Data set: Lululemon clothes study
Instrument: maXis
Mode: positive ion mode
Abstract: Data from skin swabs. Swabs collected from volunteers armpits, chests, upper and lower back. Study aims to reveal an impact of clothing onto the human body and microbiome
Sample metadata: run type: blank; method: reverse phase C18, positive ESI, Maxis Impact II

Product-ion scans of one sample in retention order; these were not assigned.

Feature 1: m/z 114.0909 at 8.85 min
114.0896=1.000
86.0627=0.259
96.0785=0.172

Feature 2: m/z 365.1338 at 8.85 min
365.1351=1.000
101.0587=0.182
198.8666=0.153
183.2159=0.113
208.9182=0.113
249.1477=0.113
361.3162=0.108
363.2076=0.103
243.1054=0.099
323.9474=0.094

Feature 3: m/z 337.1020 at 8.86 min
337.1022=1.000
224.1632=0.079
97.1139=0.066
101.0686=0.064
171.0700=0.059
327.2207=0.047
226.1204=0.045
319.2864=0.040
335.3180=0.040
137.0500=0.036

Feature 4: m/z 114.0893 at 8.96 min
114.0907=1.000
76.2359=0.030

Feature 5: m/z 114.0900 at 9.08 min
114.0902=1.000
93.9995=0.279

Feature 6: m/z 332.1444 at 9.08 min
149.0590=1.000
332.1470=0.274
247.9930=0.239
295.2061=0.195
150.0659=0.177
297.7505=0.177
180.9217=0.159
313.1753=0.133
277.1276=0.053

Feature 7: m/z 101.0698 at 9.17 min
101.0716=1.000
91.5043=0.250

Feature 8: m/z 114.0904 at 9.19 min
114.0895=1.000
114.0315=0.111
114.3422=0.090

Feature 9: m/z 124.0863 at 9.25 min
124.0868=1.000
105.9581=0.039

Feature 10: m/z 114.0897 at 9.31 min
114.0913=1.000
111.0148=0.221

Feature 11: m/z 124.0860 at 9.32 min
124.0871=1.000
124.0369=0.063
123.9950=0.035
124.1347=0.034
123.0930=0.027

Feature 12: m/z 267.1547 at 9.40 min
267.1554=1.000
191.1421=0.239
183.1008=0.219
249.1535=0.187
107.0844=0.181
251.1866=0.181
197.1132=0.161
265.1462=0.142

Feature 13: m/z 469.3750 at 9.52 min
469.3812=1.000
467.5504=0.441
115.1100=0.252
401.1006=0.234
287.1675=0.189
466.4985=0.189
423.2509=0.180
263.1394=0.171
257.2288=0.162
466.5377=0.153

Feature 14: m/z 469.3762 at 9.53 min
469.3768=1.000
467.5457=0.496
190.9053=0.333
287.1728=0.270
466.5241=0.270
467.3548=0.255
141.0734=0.213
231.1986=0.213
115.1100=0.177
133.0883=0.170

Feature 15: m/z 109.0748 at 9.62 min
109.0768=1.000
99.5114=0.222

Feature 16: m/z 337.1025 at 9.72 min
337.1051=1.000
335.1761=0.113
272.0488=0.087
248.9064=0.084
216.0687=0.081
335.2260=0.081
223.1216=0.078
133.0836=0.067
261.1337=0.067
211.0948=0.064

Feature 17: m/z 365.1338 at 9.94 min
365.1349=1.000
226.9533=0.178
100.1142=0.174
124.0369=0.170
226.9274=0.116
203.0622=0.108
293.1666=0.104
250.8927=0.100
309.2297=0.100
241.1474=0.095

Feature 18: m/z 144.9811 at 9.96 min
144.9812=1.000
121.9657=0.783
103.9526=0.158
123.9668=0.115
122.9635=0.091
121.8970=0.062
131.9608=0.062
121.9981=0.055
113.0678=0.046
122.9436=0.033

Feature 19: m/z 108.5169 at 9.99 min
98.0135=1.000
96.0104=0.626
95.9480=0.455
87.0030=0.394
106.0132=0.384
100.0115=0.344
92.9481=0.293
100.9548=0.293
98.9585=0.283
78.9977=0.263

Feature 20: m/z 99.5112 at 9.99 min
97.0087=1.000
91.0247=0.586
97.9520=0.573
97.0258=0.493
90.9924=0.467
92.9481=0.440
87.0022=0.427
82.9127=0.413
79.0136=0.373
